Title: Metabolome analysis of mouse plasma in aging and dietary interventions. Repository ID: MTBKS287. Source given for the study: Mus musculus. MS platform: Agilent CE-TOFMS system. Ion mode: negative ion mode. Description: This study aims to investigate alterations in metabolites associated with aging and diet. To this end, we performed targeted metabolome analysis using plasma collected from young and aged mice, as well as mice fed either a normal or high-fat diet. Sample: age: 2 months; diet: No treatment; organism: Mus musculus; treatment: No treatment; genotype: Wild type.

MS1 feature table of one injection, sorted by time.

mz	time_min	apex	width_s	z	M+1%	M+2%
60.741	13.78	3.1e3	7	-	-	-
118.965	13.78	1.9e3	7	-	-	-
92.133	13.79	8.2e3	6	-	-	-
60.492	13.79	4.4e3	5	-	-	-
77.997	13.79	2.9e3	30	-	-	-
60.927	13.79	2.7e3	5	-	-	-
61.272	13.79	2.2e3	5	-	-	-
199.967	13.79	2.1e3	3	-	-	-
194.989	13.79	1.5e3	28	-	-	-
62.067	13.79	1.5e3	5	-	-	-
62.028	13.81	2.4e3	3	-	-	-
120.767	13.82	3.1e3	7	-	-	-
59.979	13.83	1.3e4	11	-	-	-
61.232	13.83	2.3e3	5	-	-	-
103.005	13.83	1.6e3	37	-	-	-
60.700	13.84	3.3e3	5	-	-	-
121.394	13.84	2.2e3	5	-	-	-
121.279	13.84	2.2e3	7	-	-	-
121.510	13.84	2.0e3	7	-	-	-
61.432	13.86	1.9e3	4	-	-	-
101.024	13.86	1.7e3	8	-	-	-
172.993	13.87	5.9e3	3	-	-	-
187.040	13.88	1.1e4	14	-	-	-
710.050	13.88	5.4e3	17	-	-	-
61.131	13.88	2.6e3	4	-	-	-
59.851	13.89	9.3e3	5	-	-	-
58.865	13.89	4.1e3	5	-	-	-
186.041	13.89	3.4e3	15	-	-	-
92.459	13.89	1.8e3	3	-	-	-
60.166	13.90	6.9e3	12	-	-	-
121.176	13.90	3.0e3	5	-	-	-
85.028	13.90	1.8e3	14	-	-	-
61.820	13.90	1.4e3	4	-	-	-
135.032	13.91	3.0e3	19	-	-	-
181.064	13.92	2.2e3	9	-	-	-
91.031	13.93	3.8e3	5	-	-	-
120.856	13.93	2.8e3	4	-	-	-
118.344	13.93	2.1e3	4	-	-	-
92.426	13.93	1.9e3	7	-	-	-
120.467	13.94	4.2e3	6	-	-	-
61.774	13.96	1.5e3	5	-	-	-
92.247	13.97	2.9e3	4	-	-	-
58.542	13.98	2.9e3	6	-	-	-
120.173	13.99	8.0e3	11	-	-	-
60.433	13.99	4.4e3	7	-	-	-
62.035	13.99	2.2e3	5	-	-	-
61.619	13.99	1.7e3	5	-	-	-
59.914	14.00	8.3e3	9	-	-	-
61.710	14.00	1.5e3	5	-	-	-
60.130	14.02	9.3e3	7	-	-	-
58.767	14.03	4.2e3	4	-	-	-
92.191	14.05	3.7e3	5	-	-	-
60.918	14.05	2.5e3	7	-	-	-
118.180	14.05	2.1e3	8	-	-	-
61.477	14.05	1.8e3	8	-	-	-
121.791	14.05	1.5e3	6	-	-	-
58.812	14.06	4.4e3	3	-	-	-
60.185	14.07	7.2e3	12	-	-	-
118.502	14.07	2.0e3	8	-	-	-
92.459	14.07	1.7e3	7	-	-	-
120.345	14.09	5.5e3	5	-	-	-
60.519	14.10	4.0e3	9	-	-	-
92.482	14.10	1.6e3	13	-	-	-
91.027	14.11	1.9e3	5	-	-	-
120.173	14.17	8.3e3	8	-	-	-
60.763	14.17	3.1e3	5	-	-	-
120.237	14.18	7.7e3	6	-	-	-
58.942	14.18	4.7e3	3	-	-	-
58.803	14.18	4.5e3	7	-	-	-
121.484	14.18	1.9e3	5	-	-	-
60.113	14.19	9.4e3	7	-	-	-
58.630	14.19	3.9e3	3	-	-	-
60.845	14.19	2.9e3	8	-	-	-
61.532	14.19	1.8e3	5	-	-	-
118.211	14.20	2.2e3	5	-	-	-
73.030	14.20	1.4e3	36	-	-	-
61.190	14.21	2.6e3	6	-	-	-
60.628	14.23	3.7e3	7	-	-	-
92.147	14.25	7.8e3	12	-	-	-
60.148	14.25	7.6e3	3	-	-	-
60.166	14.25	7.4e3	12	-	-	-
92.448	14.25	1.9e3	7	-	-	-
121.625	14.25	1.8e3	6	-	-	-
62.108	14.25	1.5e3	3	-	-	-
59.983	14.26	1.3e4	11	-	-	-
92.471	14.27	1.6e3	6	-	-	-
60.882	14.28	2.8e3	5	-	-	-
61.450	14.28	2.1e3	4	-	-	-
60.818	14.29	2.9e3	6	-	-	-
61.555	14.29	1.8e3	6	-	-	-
118.718	14.29	1.7e3	5	-	-	-
96.969	14.29	1.7e3	12	-	-	-
59.979	14.30	1.3e4	7	-	-	-
123.994	14.30	2.1e3	12	-	-	-
194.984	14.30	1.7e3	5	-	-	-
61.090	14.31	3.4e3	17	-	-	-
92.191	14.33	3.6e3	7	-	-	-
61.136	14.33	2.7e3	5	-	-	-
106.022	14.33	1.8e3	90	-	-	-
60.537	14.35	4.3e3	5	-	-	-
62.030	14.35	2.7e3	13	-	-	-
61.445	14.35	2.0e3	7	-	-	-
61.715	14.35	1.5e3	7	-	-	-
60.093	14.36	1.1e4	17	-	-	-
60.859	14.36	2.9e3	5	-	-	-
118.686	14.36	1.8e3	8	-	-	-
194.989	14.38	1.6e3	39	-	-	-
61.272	14.39	2.3e3	7	-	-	-
118.565	14.39	2.1e3	7	-	-	-
61.610	14.39	1.7e3	5	-	-	-
121.811	14.40	1.5e3	7	-	-	-
59.983	14.41	1.3e4	9	-	-	-
58.972	14.41	4.6e3	9	-	-	-
60.963	14.41	2.5e3	7	-	-	-
61.250	14.41	2.4e3	5	-	-	-
155.004	14.41	1.6e3	29	-	-	-
118.489	14.43	2.0e3	4	-	-	-
153.016	14.43	1.7e3	3	-	-	-
62.076	14.43	1.5e3	3	-	-	-
153.020	14.46	1.6e3	7	-	-	-
118.933	14.47	2.2e3	5	-	-	-
194.984	14.47	1.6e3	5	-	-	-
60.909	14.49	2.9e3	9	-	-	-
60.936	14.49	2.8e3	3	-	-	-
61.281	14.49	2.4e3	7	-	-	-
61.354	14.49	2.1e3	5	-	-	-
118.635	14.49	2.0e3	9	-	-	-
92.219	14.50	3.5e3	7	-	-	-
123.994	14.50	2.1e3	9	-	-	-
137.036	14.50	1.7e3	11	-	-	-
61.336	14.51	2.1e3	5	-	-	-
118.831	14.51	1.8e3	5	-	-	-
92.191	14.52	3.6e3	19	-	-	-
60.709	14.52	3.3e3	7	-	-	-
60.113	14.53	9.4e3	7	-	-	-
61.582	14.55	1.7e3	5	-	-	-
60.139	14.56	8.8e3	5	-	-	-
118.755	14.56	1.7e3	5	-	-	-
134.044	14.57	2.3e3	29	-	-	-
60.510	14.58	4.3e3	7	-	-	-
60.609	14.58	3.9e3	17	-	-	-
60.704	14.61	3.3e3	13	-	-	-
118.717	14.61	1.8e3	6	-	-	-
59.914	14.62	8.5e3	9	-	-	-
61.090	14.62	3.5e3	10	-	-	-
120.179	14.64	8.2e3	7	-	-	-
115.038	14.64	2.0e3	14	-	-	-
59.983	14.66	1.4e4	26	-	-	-
60.148	14.67	8.1e3	6	-	-	-
120.665	14.67	3.5e3	5	-	-	-
61.113	14.67	2.9e3	7	-	-	-
137.048	14.67	1.5e3	9	-	-	-
92.224	14.68	3.3e3	5	-	-	-
118.451	14.68	2.1e3	5	-	-	-
60.229	14.69	6.2e3	3	-	-	-
89.025	14.69	3.5e3	23	-	-	-
118.483	14.69	2.0e3	5	-	-	-
118.022	14.69	2.0e3	6	-	-	-
121.689	14.69	1.8e3	6	-	-	-
61.811	14.69	1.6e3	7	-	-	-
77.023	14.70	1.5e3	22	-	-	-
120.958	14.71	2.8e3	6	-	-	-
60.945	14.71	2.6e3	8	-	-	-
61.477	14.71	1.9e3	5	-	-	-
59.955	14.72	7.8e3	6	-	-	-
120.933	14.72	2.7e3	5	-	-	-
58.545	14.74	2.9e3	7	-	-	-
61.893	14.74	1.5e3	5	-	-	-
60.528	14.75	4.0e3	13	-	-	-
121.304	14.75	2.4e3	9	-	-	-
60.166	14.76	7.3e3	27	-	-	-
61.090	14.76	3.2e3	9	-	-	-
60.890	14.76	2.8e3	4	-	-	-
60.397	14.77	5.1e3	7	-	-	-
92.504	14.77	1.6e3	9	-	-	-
96.970	14.77	1.5e3	7	-	-	-
60.185	14.78	7.4e3	45	-	-	-
120.243	14.78	6.3e3	8	-	-	-
58.776	14.78	4.5e3	6	-	-	-
121.143	14.78	3.3e3	8	-	-	-
134.044	14.78	2.3e3	33	-	-	-
118.104	14.78	2.2e3	11	-	-	-
120.173	14.80	8.3e3	5	-	-	-
60.959	14.80	2.7e3	5	-	-	-
61.550	14.81	1.8e3	7	-	-	-
60.113	14.82	9.3e3	5	-	-	-
120.984	14.82	2.5e3	5	-	-	-
121.368	14.82	2.2e3	7	-	-	-
118.971	14.82	1.8e3	5	-	-	-
61.742	14.84	1.7e3	5	-	-	-
60.093	14.85	1.1e4	23	-	-	-
92.147	14.85	7.6e3	8	-	-	-
59.734	14.86	1.2e4	7	-	-	-
119.955	14.86	7.9e3	6	-	-	-
60.537	14.86	4.0e3	4	-	-	-
121.458	14.86	2.0e3	7	-	-	-
123.989	14.87	2.0e3	5	-	-	-
696.034	14.87	1.5e3	16	-	-	-
58.555	14.88	3.4e3	5	-	-	-
118.756	14.88	1.8e3	6	-	-	-
